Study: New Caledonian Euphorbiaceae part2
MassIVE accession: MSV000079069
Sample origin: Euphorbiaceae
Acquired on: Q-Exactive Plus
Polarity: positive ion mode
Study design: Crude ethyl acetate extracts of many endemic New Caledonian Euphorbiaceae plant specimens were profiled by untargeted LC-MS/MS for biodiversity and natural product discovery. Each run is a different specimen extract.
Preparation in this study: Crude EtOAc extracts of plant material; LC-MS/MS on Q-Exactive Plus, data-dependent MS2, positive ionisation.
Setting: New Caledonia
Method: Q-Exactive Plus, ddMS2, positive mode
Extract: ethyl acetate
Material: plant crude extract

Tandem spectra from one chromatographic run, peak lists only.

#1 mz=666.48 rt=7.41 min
  80.024 [6]
  93.032 [5]
  125.058 [10]
  160.086 [6]
  175.110 [10]
  177.089 [29]
  191.104 [5]
  229.121 [6]
  245.151 [100]
  246.155 [24]
  259.167 [16]
  261.146 [7]
  277.178 [9]
  285.184 [6]
  297.182 [5]
  313.213 [18]
  329.209 [24]
  343.226 [6]
  347.219 [18]
  397.271 [17]
  415.284 [6]
  465.331 [17]
  466.338 [8]
  565.384 [5]
  607.291 [6]
  633.450 [8]
  635.458 [8]
  666.474 [5]

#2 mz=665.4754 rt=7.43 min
  80.024 [6]
  106.039 [5]
  107.086 [6]
  108.055 [6]
  125.057 [7]
  151.073 [5]
  175.110 [6]
  177.089 [38]
  191.104 [6]
  219.136 [5]
  229.120 [9]
  243.136 [5]
  245.151 [100]
  259.167 [9]
  311.201 [6]
  313.213 [17]
  329.209 [8]
  343.225 [8]
  381.277 [9]
  397.272 [8]
  409.270 [5]
  411.287 [17]
  465.331 [20]
  481.329 [5]
  547.377 [6]
  565.383 [7]
  615.438 [5]
  633.445 [10]

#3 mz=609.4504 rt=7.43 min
  55.055 [29]
  67.055 [63]
  69.071 [32]
  79.055 [37]
  81.070 [100]
  91.055 [27]
  93.070 [67]
  95.086 [93]
  105.070 [42]
  107.086 [62]
  109.101 [50]
  119.086 [50]
  121.101 [57]
  131.086 [32]
  133.101 [49]
  135.117 [33]
  145.101 [47]
  147.116 [40]
  157.101 [34]
  159.117 [44]
  169.101 [28]
  171.117 [38]
  173.132 [36]
  183.117 [30]
  185.133 [34]
  197.132 [34]
  199.148 [25]
  211.148 [27]

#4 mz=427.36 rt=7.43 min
  55.055 [10]
  57.071 [10]
  69.071 [37]
  81.070 [24]
  83.086 [17]
  93.070 [9]
  95.086 [33]
  96.089 [9]
  97.102 [9]
  107.086 [16]
  109.102 [23]
  110.105 [7]
  119.086 [8]
  121.101 [16]
  123.117 [11]
  133.101 [9]
  135.117 [11]
  136.120 [7]
  149.096 [11]
  149.133 [14]
  161.132 [8]
  165.091 [100]
  177.091 [8]
  191.107 [9]
  191.180 [8]
  192.183 [7]
  203.107 [7]
  205.122 [12]

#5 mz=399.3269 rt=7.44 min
  55.055 [9]
  69.070 [11]
  81.070 [42]
  93.070 [20]
  95.086 [100]
  101.060 [10]
  105.070 [11]
  107.086 [37]
  109.101 [40]
  119.086 [15]
  121.101 [39]
  123.117 [16]
  133.101 [19]
  135.117 [54]
  147.117 [28]
  149.132 [46]
  159.117 [10]
  161.132 [15]
  163.148 [11]
  173.133 [14]
  177.127 [16]
  189.164 [17]
  191.143 [16]
  191.179 [73]
  195.138 [13]
  203.180 [11]
  209.153 [11]
  217.196 [10]

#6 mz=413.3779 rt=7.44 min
  57.071 [19]
  67.055 [15]
  69.070 [30]
  71.086 [16]
  81.070 [82]
  83.086 [20]
  93.070 [28]
  95.086 [100]
  97.102 [21]
  105.070 [26]
  107.086 [39]
  109.101 [70]
  119.086 [26]
  121.101 [47]
  123.117 [39]
  133.101 [29]
  135.117 [37]
  137.132 [39]
  145.101 [19]
  147.117 [31]
  149.132 [33]
  159.117 [40]
  161.132 [32]
  163.148 [21]
  173.133 [21]
  175.148 [15]
  177.164 [17]
  395.368 [18]

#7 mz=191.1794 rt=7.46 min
  55.055 [8]
  57.071 [3]
  69.070 [23]
  79.055 [5]
  81.070 [15]
  83.086 [14]
  93.070 [23]
  95.086 [69]
  96.089 [4]
  97.101 [9]
  105.070 [5]
  107.086 [42]
  109.101 [36]
  119.085 [4]
  121.101 [71]
  122.105 [5]
  123.117 [6]
  131.086 [6]
  133.101 [15]
  135.081 [4]
  135.117 [67]
  136.120 [4]
  145.101 [3]
  147.117 [3]
  149.132 [20]
  163.148 [4]
  173.132 [7]
  191.179 [100]

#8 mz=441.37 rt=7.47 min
  69.070 [42]
  81.070 [57]
  83.086 [18]
  93.070 [19]
  95.086 [100]
  107.086 [48]
  109.101 [79]
  111.117 [27]
  119.086 [33]
  121.101 [61]
  123.117 [56]
  133.101 [43]
  135.117 [46]
  137.132 [64]
  147.117 [47]
  149.132 [30]
  161.132 [29]
  163.148 [20]
  175.148 [24]
  177.164 [16]
  189.164 [33]
  191.179 [23]
  201.164 [17]
  203.179 [26]
  231.211 [18]
  245.226 [21]
  257.226 [34]
  441.373 [18]

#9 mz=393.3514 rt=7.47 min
  81.070 [55]
  93.070 [21]
  95.086 [100]
  107.086 [41]
  109.101 [55]
  119.086 [28]
  121.101 [38]
  123.117 [28]
  133.101 [21]
  135.117 [26]
  137.132 [36]
  147.117 [24]
  149.132 [50]
  159.117 [25]
  161.132 [23]
  163.148 [31]
  173.132 [19]
  175.148 [26]
  177.164 [21]
  187.148 [31]
  189.164 [20]
  201.164 [27]
  213.164 [25]
  215.179 [34]
  241.195 [24]
  243.210 [22]
  255.210 [36]
  393.352 [35]

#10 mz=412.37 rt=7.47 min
  81.070 [47]
  93.070 [20]
  95.086 [100]
  96.089 [13]
  107.086 [42]
  109.102 [60]
  119.086 [28]
  121.101 [48]
  123.117 [27]
  133.101 [26]
  135.117 [49]
  137.133 [15]
  145.101 [13]
  147.117 [26]
  149.133 [32]
  159.117 [20]
  161.133 [36]
  163.148 [23]
  173.133 [14]
  175.148 [34]
  177.164 [21]
  187.148 [20]
  189.164 [34]
  191.179 [23]
  201.164 [20]
  203.179 [22]
  215.180 [17]
  229.195 [13]

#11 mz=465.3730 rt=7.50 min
  64.087 [22]
  67.055 [23]
  69.071 [22]
  81.070 [100]
  85.065 [25]
  93.070 [71]
  95.086 [87]
  105.070 [50]
  107.086 [74]
  109.101 [59]
  119.086 [62]
  121.101 [70]
  123.117 [22]
  131.086 [21]
  133.101 [51]
  135.117 [46]
  145.101 [44]
  147.117 [48]
  149.133 [49]
  159.117 [53]
  161.132 [54]
  163.148 [23]
  173.132 [33]
  175.148 [22]
  185.132 [22]
  187.148 [27]
  201.164 [24]
  229.195 [21]

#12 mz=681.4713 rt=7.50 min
  80.024 [4]
  81.070 [5]
  83.086 [4]
  93.032 [4]
  93.070 [3]
  106.039 [4]
  108.054 [4]
  119.086 [4]
  133.063 [4]
  161.057 [38]
  177.089 [100]
  217.119 [5]
  229.120 [22]
  243.135 [7]
  245.152 [6]
  259.167 [17]
  261.146 [14]
  293.000 [4]
  297.181 [4]
  311.295 [6]
  313.213 [23]
  327.192 [5]
  329.210 [4]
  345.204 [7]
  395.256 [7]
  413.267 [7]
  449.340 [4]
  481.334 [4]

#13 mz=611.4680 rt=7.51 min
  55.055 [26]
  67.055 [74]
  69.071 [43]
  79.055 [46]
  81.070 [99]
  83.086 [24]
  89.060 [26]
  91.055 [28]
  93.070 [78]
  95.086 [100]
  105.070 [46]
  107.086 [64]
  109.102 [46]
  119.086 [51]
  121.101 [58]
  131.086 [39]
  133.102 [60]
  135.117 [43]
  145.101 [46]
  147.117 [60]
  149.133 [26]
  159.117 [60]
  161.133 [39]
  171.117 [33]
  173.133 [41]
  185.133 [28]
  187.148 [23]
  259.206 [30]

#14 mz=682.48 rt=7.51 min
  80.024 [9]
  81.070 [9]
  93.032 [9]
  93.071 [5]
  95.086 [4]
  107.086 [4]
  108.055 [11]
  109.026 [5]
  151.073 [4]
  161.058 [47]
  177.089 [100]
  178.093 [5]
  191.104 [8]
  217.120 [8]
  229.120 [23]
  243.136 [15]
  245.151 [13]
  259.168 [16]
  261.146 [12]
  275.162 [5]
  297.182 [5]
  313.178 [7]
  313.214 [18]
  327.193 [5]
  329.207 [9]
  345.202 [9]
  347.219 [20]
  413.266 [10]

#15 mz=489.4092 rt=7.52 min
  67.055 [29]
  69.071 [39]
  81.070 [100]
  93.070 [65]
  95.086 [99]
  105.070 [52]
  107.086 [74]
  109.101 [89]
  119.086 [72]
  121.101 [73]
  123.117 [36]
  133.101 [52]
  135.117 [53]
  145.101 [47]
  147.117 [55]
  149.132 [38]
  159.117 [64]
  161.133 [45]
  163.148 [23]
  171.117 [24]
  173.132 [36]
  175.148 [23]
  185.133 [23]
  187.148 [37]
  199.148 [26]
  201.164 [31]
  213.164 [28]
  227.179 [23]

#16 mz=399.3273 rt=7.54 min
  69.071 [12]
  81.070 [47]
  83.086 [9]
  93.070 [26]
  95.086 [100]
  101.060 [9]
  105.070 [15]
  107.086 [37]
  109.102 [40]
  119.086 [19]
  121.101 [48]
  123.117 [14]
  133.101 [23]
  135.117 [56]
  137.133 [9]
  147.117 [26]
  149.133 [48]
  159.117 [11]
  161.133 [17]
  163.148 [13]
  173.133 [16]
  177.128 [16]
  189.164 [15]
  191.143 [15]
  191.180 [68]
  195.138 [10]
  203.180 [13]
  209.154 [11]

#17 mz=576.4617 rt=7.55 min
  55.055 [10]
  57.071 [9]
  67.055 [25]
  69.071 [31]
  79.055 [31]
  81.070 [100]
  83.086 [21]
  91.055 [30]
  93.070 [68]
  95.086 [83]
  105.070 [45]
  107.086 [79]
  109.101 [60]
  119.086 [46]
  121.101 [56]
  123.117 [29]
  131.085 [24]
  133.101 [38]
  135.117 [24]
  145.101 [37]
  147.117 [38]
  149.132 [29]
  157.101 [17]
  159.117 [42]
  161.133 [32]
  171.117 [16]
  173.132 [27]
  187.148 [8]

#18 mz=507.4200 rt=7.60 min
  55.055 [16]
  57.071 [14]
  67.055 [25]
  69.070 [50]
  79.055 [21]
  81.070 [100]
  83.086 [17]
  93.070 [61]
  95.086 [88]
  105.070 [47]
  107.086 [72]
  109.101 [69]
  119.086 [56]
  121.101 [73]
  123.117 [30]
  133.101 [43]
  135.117 [48]
  145.101 [30]
  147.117 [43]
  149.132 [35]
  157.101 [15]
  159.117 [38]
  161.132 [33]
  173.132 [29]
  175.148 [24]
  187.148 [19]
  189.164 [15]
  201.164 [17]

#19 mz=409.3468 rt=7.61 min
  69.071 [28]
  81.070 [78]
  85.065 [19]
  93.070 [43]
  95.086 [100]
  105.070 [27]
  107.086 [55]
  109.101 [67]
  119.086 [55]
  121.101 [61]
  123.117 [37]
  133.101 [38]
  135.117 [50]
  137.132 [34]
  145.101 [26]
  147.117 [38]
  149.132 [61]
  159.117 [32]
  161.132 [47]
  163.148 [22]
  173.133 [29]
  175.148 [25]
  187.148 [28]
  189.164 [23]
  191.179 [25]
  201.164 [22]
  203.180 [22]
  217.195 [20]

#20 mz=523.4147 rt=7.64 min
  57.071 [21]
  67.055 [22]
  69.070 [39]
  81.070 [100]
  83.086 [21]
  89.060 [26]
  93.070 [74]
  95.086 [96]
  105.070 [49]
  107.086 [90]
  109.102 [71]
  119.086 [55]
  121.101 [63]
  123.117 [30]
  125.096 [19]
  131.086 [20]
  133.101 [53]
  135.117 [47]
  145.101 [40]
  147.117 [48]
  149.133 [33]
  157.101 [24]
  159.117 [56]
  161.132 [41]
  173.133 [24]
  175.148 [23]
  187.148 [24]
  201.164 [20]

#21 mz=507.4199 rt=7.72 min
  67.055 [28]
  69.070 [45]
  81.070 [100]
  83.086 [17]
  93.070 [65]
  95.086 [95]
  105.070 [35]
  107.086 [75]
  109.101 [75]
  119.086 [52]
  121.101 [68]
  123.117 [33]
  131.086 [20]
  133.101 [38]
  135.117 [50]
  145.101 [37]
  147.117 [50]
  149.133 [37]
  157.101 [17]
  159.117 [43]
  161.132 [35]
  163.148 [17]
  173.132 [29]
  175.148 [21]
  187.148 [25]
  189.164 [18]
  201.164 [21]
  213.164 [16]

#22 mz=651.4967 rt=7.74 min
  108.055 [16]
  125.057 [5]
  160.086 [7]
  165.088 [5]
  175.109 [4]
  176.117 [21]
  179.104 [6]
  189.128 [4]
  193.120 [20]
  194.128 [13]
  244.181 [6]
  245.152 [6]
  261.182 [12]
  287.199 [4]
  313.214 [61]
  314.216 [5]
  325.827 [4]
  330.213 [5]
  331.224 [84]
  413.306 [6]
  449.341 [35]
  481.365 [7]
  551.407 [44]
  552.407 [6]
  619.469 [100]
  620.470 [26]
  633.481 [15]
  651.496 [66]

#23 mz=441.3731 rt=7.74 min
  69.070 [22]
  81.070 [44]
  93.070 [29]
  95.086 [82]
  99.081 [22]
  107.086 [65]
  109.102 [100]
  119.086 [62]
  121.101 [85]
  123.117 [52]
  133.101 [73]
  135.117 [75]
  137.133 [33]
  147.117 [70]
  149.133 [94]
  159.117 [36]
  161.133 [57]
  163.148 [42]
  175.148 [36]
  177.164 [26]
  187.148 [30]
  189.164 [50]
  191.180 [32]
  201.164 [26]
  203.180 [72]
  204.183 [29]
  205.158 [31]
  217.195 [41]

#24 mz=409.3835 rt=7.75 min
  69.071 [33]
  81.070 [59]
  83.086 [19]
  93.070 [25]
  95.086 [100]
  97.102 [16]
  105.070 [16]
  107.086 [46]
  109.102 [93]
  119.086 [26]
  121.101 [56]
  123.117 [47]
  133.101 [23]
  135.117 [46]
  137.133 [34]
  147.117 [32]
  149.133 [60]
  159.117 [12]
  161.132 [34]
  163.148 [34]
  173.133 [12]
  175.148 [21]
  187.148 [12]
  189.164 [21]
  191.179 [37]
  203.180 [27]
  217.195 [19]
  257.226 [20]

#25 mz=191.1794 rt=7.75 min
  55.055 [5]
  57.071 [2]
  67.055 [3]
  69.071 [22]
  79.055 [3]
  81.070 [12]
  83.086 [13]
  93.070 [18]
  95.086 [63]
  96.089 [4]
  97.102 [9]
  107.086 [36]
  108.089 [2]
  109.101 [30]
  111.117 [3]
  121.101 [64]
  122.105 [4]
  123.117 [5]
  133.102 [4]
  135.081 [4]
  135.117 [54]
  136.121 [5]
  149.082 [3]
  149.133 [14]
  163.148 [3]
  173.096 [2]
  173.132 [2]
  191.179 [100]

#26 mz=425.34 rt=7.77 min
  69.071 [18]
  81.070 [60]
  85.065 [35]
  93.070 [32]
  95.086 [86]
  105.070 [20]
  107.086 [52]
  109.102 [71]
  119.086 [48]
  121.101 [100]
  123.117 [33]
  133.101 [67]
  135.117 [60]
  137.133 [20]
  145.101 [29]
  147.117 [47]
  149.133 [51]
  159.117 [36]
  161.133 [44]
  163.148 [27]
  173.133 [24]
  175.148 [41]
  187.148 [29]
  189.164 [34]
  191.180 [46]
  201.164 [39]
  203.180 [22]
  295.242 [41]

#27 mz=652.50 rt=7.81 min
  95.086 [4]
  125.058 [7]
  126.065 [5]
  151.074 [4]
  193.120 [7]
  194.128 [14]
  245.151 [45]
  246.154 [9]
  261.183 [3]
  263.162 [100]
  264.165 [22]
  313.214 [4]
  327.231 [4]
  331.225 [6]
  345.241 [9]
  346.242 [3]
  399.288 [4]
  467.350 [8]
  468.353 [3]
  619.466 [6]
  620.474 [4]
  633.485 [5]
  634.491 [5]
  652.499 [34]

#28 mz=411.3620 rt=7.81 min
  67.055 [11]
  69.070 [13]
  81.070 [62]
  85.065 [15]
  93.070 [14]
  95.086 [100]
  107.086 [26]
  109.101 [48]
  119.086 [18]
  121.101 [30]
  123.117 [33]
  133.101 [16]
  135.117 [29]
  137.132 [75]
  145.101 [10]
  147.117 [19]
  149.132 [23]
  159.117 [15]
  161.132 [17]
  163.148 [14]
  173.132 [12]
  175.148 [16]
  187.148 [13]
  189.164 [13]
  191.179 [15]
  201.164 [12]
  203.179 [12]
  243.211 [11]

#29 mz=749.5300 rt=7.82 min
  80.024 [7]
  125.057 [7]
  175.109 [6]
  177.089 [12]
  191.104 [12]
  217.120 [21]
  229.120 [51]
  231.135 [6]
  243.136 [12]
  245.151 [100]
  259.167 [14]
  261.146 [21]
  285.182 [20]
  297.183 [21]
  311.198 [6]
  313.178 [6]
  313.212 [60]
  327.230 [13]
  329.207 [25]
  343.224 [7]
  381.276 [18]
  397.272 [6]
  413.263 [6]
  463.318 [13]
  481.330 [32]
  531.379 [7]
  549.391 [19]
  749.521 [22]

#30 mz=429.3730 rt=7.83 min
  69.070 [9]
  71.050 [14]
  81.070 [37]
  85.065 [14]
  93.070 [15]
  95.086 [100]
  105.070 [11]
  107.086 [36]
  109.102 [63]
  113.096 [14]
  119.086 [30]
  121.101 [53]
  123.117 [30]
  133.101 [40]
  135.117 [52]
  137.133 [16]
  147.117 [39]
  149.133 [39]
  161.133 [31]
  163.148 [40]
  175.148 [25]
  177.164 [15]
  189.164 [36]
  191.179 [68]
  201.164 [9]
  203.179 [36]
  207.175 [11]
  217.195 [9]

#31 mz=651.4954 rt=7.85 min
  108.055 [6]
  176.117 [6]
  193.120 [16]
  194.127 [6]
  245.151 [10]
  261.181 [7]
  262.188 [3]
  263.161 [12]
  287.197 [5]
  331.223 [10]
  399.286 [10]
  413.300 [8]
  431.311 [5]
  467.350 [13]
  481.366 [14]
  499.372 [8]
  551.403 [8]
  619.469 [100]
  620.473 [29]
  633.481 [8]
  651.496 [47]

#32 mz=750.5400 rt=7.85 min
  80.024 [7]
  108.055 [16]
  125.057 [9]
  151.073 [5]
  160.086 [5]
  177.089 [19]
  191.104 [16]
  193.120 [14]
  217.120 [21]
  219.135 [5]
  229.120 [45]
  245.151 [100]
  246.155 [15]
  259.167 [6]
  261.146 [16]
  297.182 [27]
  313.214 [52]
  314.217 [8]
  329.208 [19]
  381.275 [23]
  382.277 [16]
  415.279 [8]
  449.337 [18]
  463.316 [7]
  481.327 [22]
  482.333 [9]
  719.515 [6]
  750.532 [8]

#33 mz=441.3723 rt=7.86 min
  81.070 [25]
  93.070 [11]
  95.086 [55]
  105.070 [10]
  107.086 [25]
  109.101 [36]
  119.086 [29]
  121.101 [29]
  123.080 [47]
  123.117 [17]
  125.096 [9]
  133.101 [33]
  135.117 [41]
  137.133 [15]
  147.117 [43]
  149.132 [24]
  159.117 [12]
  161.132 [17]
  163.148 [21]
  173.132 [13]
  189.164 [98]
  190.167 [10]
  201.163 [32]
  207.174 [100]
  208.178 [10]
  217.195 [9]
  219.174 [88]
  441.371 [11]

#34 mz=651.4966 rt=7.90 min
  108.055 [6]
  160.086 [11]
  175.109 [5]
  176.118 [13]
  179.106 [5]
  193.120 [30]
  243.173 [4]
  245.151 [27]
  259.167 [7]
  261.183 [13]
  262.192 [12]
  287.197 [5]
  303.192 [5]
  327.231 [6]
  331.223 [5]
  413.303 [41]
  414.304 [5]
  431.315 [5]
  467.350 [5]
  481.368 [25]
  483.281 [4]
  483.345 [96]
  484.347 [18]
  551.405 [25]
  565.420 [16]
  619.464 [18]
  633.483 [18]
  651.496 [100]

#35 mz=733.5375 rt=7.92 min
  81.071 [11]
  108.055 [24]
  160.086 [17]
  175.109 [22]
  177.089 [27]
  217.120 [10]
  229.120 [24]
  243.137 [10]
  245.151 [100]
  259.168 [23]
  261.148 [20]
  311.199 [10]
  313.179 [10]
  313.214 [45]
  329.209 [29]
  345.203 [9]
  381.277 [72]
  411.285 [10]
  449.338 [29]
  465.333 [52]
  481.327 [19]
  549.382 [15]
  617.448 [20]
  683.499 [21]
  701.511 [42]
  702.511 [10]
  715.519 [10]
  733.542 [82]

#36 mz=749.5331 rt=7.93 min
  108.055 [8]
  125.057 [11]
  160.086 [9]
  161.057 [8]
  161.093 [8]
  177.089 [32]
  191.103 [9]
  217.120 [19]
  229.120 [33]
  243.136 [8]
  245.151 [75]
  259.166 [12]
  261.145 [12]
  297.184 [9]
  313.179 [7]
  313.214 [100]
  314.216 [10]
  327.193 [10]
  329.172 [8]
  329.208 [10]
  365.246 [9]
  381.277 [21]
  395.256 [7]
  413.265 [9]
  449.338 [20]
  481.325 [21]
  549.396 [7]
  749.540 [35]

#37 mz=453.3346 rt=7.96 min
  57.071 [13]
  63.966 [14]
  67.055 [11]
  69.071 [15]
  81.071 [71]
  83.086 [10]
  89.060 [10]
  93.070 [13]
  95.086 [100]
  105.070 [8]
  107.086 [18]
  109.102 [37]
  119.086 [13]
  121.102 [21]
  123.117 [31]
  133.102 [13]
  135.117 [17]
  137.133 [89]
  145.102 [10]
  147.117 [12]
  149.133 [11]
  159.117 [9]
  161.133 [9]
  173.133 [9]
  187.149 [8]
  217.120 [59]
  299.199 [9]
  453.336 [12]

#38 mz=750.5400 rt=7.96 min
  80.024 [12]
  81.070 [12]
  93.031 [11]
  108.055 [13]
  125.057 [13]
  161.058 [22]
  175.109 [15]
  177.089 [42]
  191.104 [11]
  193.083 [10]
  217.119 [17]
  229.120 [100]
  230.123 [15]
  243.135 [11]
  245.151 [76]
  246.155 [15]
  259.167 [19]
  261.146 [15]
  297.182 [18]
  311.197 [7]
  313.213 [50]
  314.216 [16]
  327.193 [15]
  329.172 [11]
  329.208 [16]
  365.244 [13]
  381.278 [13]
  481.328 [15]

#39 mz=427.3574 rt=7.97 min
  69.070 [28]
  81.070 [59]
  83.086 [23]
  85.065 [33]
  93.070 [25]
  95.086 [100]
  107.086 [50]
  109.101 [84]
  119.086 [28]
  121.101 [64]
  123.117 [36]
  127.112 [17]
  133.101 [31]
  135.117 [51]
  137.132 [39]
  147.117 [30]
  149.133 [36]
  161.132 [33]
  163.148 [21]
  173.132 [20]
  175.148 [22]
  177.164 [42]
  187.148 [19]
  189.164 [23]
  191.179 [20]
  201.163 [18]
  203.179 [17]
  215.180 [20]

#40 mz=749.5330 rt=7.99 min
  80.024 [8]
  121.101 [6]
  125.058 [8]
  160.085 [8]
  161.057 [9]
  176.116 [6]
  177.089 [48]
  191.104 [11]
  193.083 [8]
  201.128 [7]
  229.120 [63]
  230.186 [9]
  236.149 [8]
  243.136 [9]
  245.152 [100]
  246.156 [7]
  259.168 [7]
  261.146 [10]
  297.180 [7]
  313.212 [39]
  324.333 [6]
  329.171 [6]
  329.207 [8]
  343.224 [9]
  397.271 [9]
  413.267 [11]
  481.330 [7]
  749.528 [36]

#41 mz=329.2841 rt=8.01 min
  69.070 [47]
  81.070 [83]
  93.070 [46]
  95.086 [100]
  105.070 [32]
  107.086 [56]
  109.065 [35]
  109.102 [82]
  111.117 [19]
  119.086 [57]
  121.101 [56]
  123.117 [42]
  133.101 [41]
  135.117 [42]
  145.101 [22]
  147.117 [41]
  149.133 [39]
  159.117 [28]
  161.133 [38]
  163.148 [34]
  173.133 [24]
  175.148 [26]
  187.148 [22]
  189.164 [19]
  201.164 [21]
  271.242 [20]
  311.273 [29]
  329.283 [23]

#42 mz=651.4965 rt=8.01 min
  108.055 [4]
  151.073 [4]
  160.086 [4]
  179.104 [4]
  193.121 [15]
  219.136 [4]
  235.130 [4]
  261.183 [3]
  262.152 [4]
  263.162 [13]
  277.178 [11]
  313.212 [4]
  331.224 [8]
  345.241 [11]
  363.252 [5]
  413.303 [5]
  431.312 [9]
  481.360 [10]
  483.343 [9]
  517.403 [11]
  535.408 [9]
  551.407 [100]
  552.405 [16]
  618.458 [4]
  619.469 [79]
  620.472 [19]
  633.485 [9]
  651.496 [54]

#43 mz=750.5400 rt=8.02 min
  58.066 [8]
  125.057 [5]
  144.102 [16]
  151.072 [5]
  161.057 [10]
  162.112 [5]
  177.088 [24]
  191.104 [5]
  193.083 [4]
  217.119 [5]
  229.119 [10]
  236.149 [100]
  237.152 [5]
  243.135 [5]
  245.151 [37]
  246.154 [8]
  259.166 [6]
  261.145 [5]
  297.182 [8]
  347.218 [8]
  413.265 [5]
  456.367 [26]
  474.378 [46]
  475.380 [7]
  476.335 [10]
  494.348 [17]
  732.576 [6]
  750.532 [12]

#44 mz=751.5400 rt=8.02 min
  58.066 [6]
  81.070 [4]
  93.070 [4]
  144.102 [15]
  161.057 [4]
  162.112 [4]
  177.088 [9]
  193.120 [4]
  229.120 [5]
  236.149 [100]
  237.152 [13]
  245.151 [16]
  246.154 [6]
  259.167 [4]
  347.218 [23]
  415.282 [5]
  456.368 [21]
  457.374 [8]
  474.378 [41]
  475.382 [15]
  476.334 [4]
  477.343 [4]
  483.344 [12]
  494.346 [12]
  495.347 [7]
  551.403 [5]
  719.512 [5]
  733.567 [5]

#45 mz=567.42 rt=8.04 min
  69.071 [16]
  81.070 [39]
  93.070 [54]
  95.050 [23]
  95.086 [34]
  105.070 [57]
  107.086 [53]
  109.102 [31]
  119.086 [100]
  121.101 [47]
  131.086 [43]
  133.101 [73]
  135.117 [25]
  143.086 [34]
  145.101 [99]
  147.117 [35]
  157.101 [56]
  159.117 [47]
  169.101 [26]
  171.117 [39]
  173.133 [36]
  175.148 [22]
  183.117 [31]
  185.133 [32]
  195.117 [22]
  197.133 [32]
  209.133 [34]
  211.148 [20]

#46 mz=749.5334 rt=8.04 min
  63.884 [27]
  63.888 [18]
  93.032 [4]
  95.086 [5]
  108.055 [5]
  125.057 [4]
  144.102 [14]
  161.057 [13]
  175.110 [4]
  177.089 [40]
  229.119 [9]
  236.149 [100]
  245.151 [53]
  259.167 [14]
  297.183 [9]
  313.213 [8]
  329.209 [9]
  345.203 [5]
  395.254 [5]
  397.270 [4]
  413.265 [11]
  449.339 [4]
  456.369 [26]
  474.379 [52]
  476.336 [12]
  494.353 [16]
  732.579 [5]
  749.534 [43]

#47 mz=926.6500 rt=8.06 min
  925.642 [100]
  926.645 [98]

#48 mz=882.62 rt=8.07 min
  881.616 [100]
  882.619 [97]

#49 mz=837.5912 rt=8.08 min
  837.591 [100]

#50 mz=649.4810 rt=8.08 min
  80.024 [4]
  108.055 [5]
  160.086 [6]
  177.089 [5]
  193.120 [11]
  217.119 [4]
  229.119 [5]
  245.151 [11]
  259.168 [3]
  285.183 [14]
  297.183 [5]
  313.216 [5]
  329.208 [12]
  355.263 [3]
  381.277 [100]
  382.280 [16]
  397.271 [10]
  479.348 [3]
  497.359 [3]
  549.391 [19]
  599.442 [10]
  617.453 [34]
  618.453 [10]
  631.468 [9]

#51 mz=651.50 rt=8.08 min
  81.071 [7]
  95.086 [5]
  108.055 [7]
  160.086 [4]
  177.088 [9]
  193.120 [37]
  195.099 [46]
  230.096 [4]
  259.166 [10]
  261.182 [5]
  277.177 [11]
  329.208 [6]
  345.238 [15]
  363.250 [6]
  381.276 [22]
  382.280 [35]
  383.282 [6]
  398.274 [5]
  413.302 [4]
  415.282 [4]
  483.345 [100]
  484.345 [20]
  550.393 [4]
  565.419 [6]
  618.453 [17]
  619.464 [23]
  633.482 [12]
  651.497 [80]
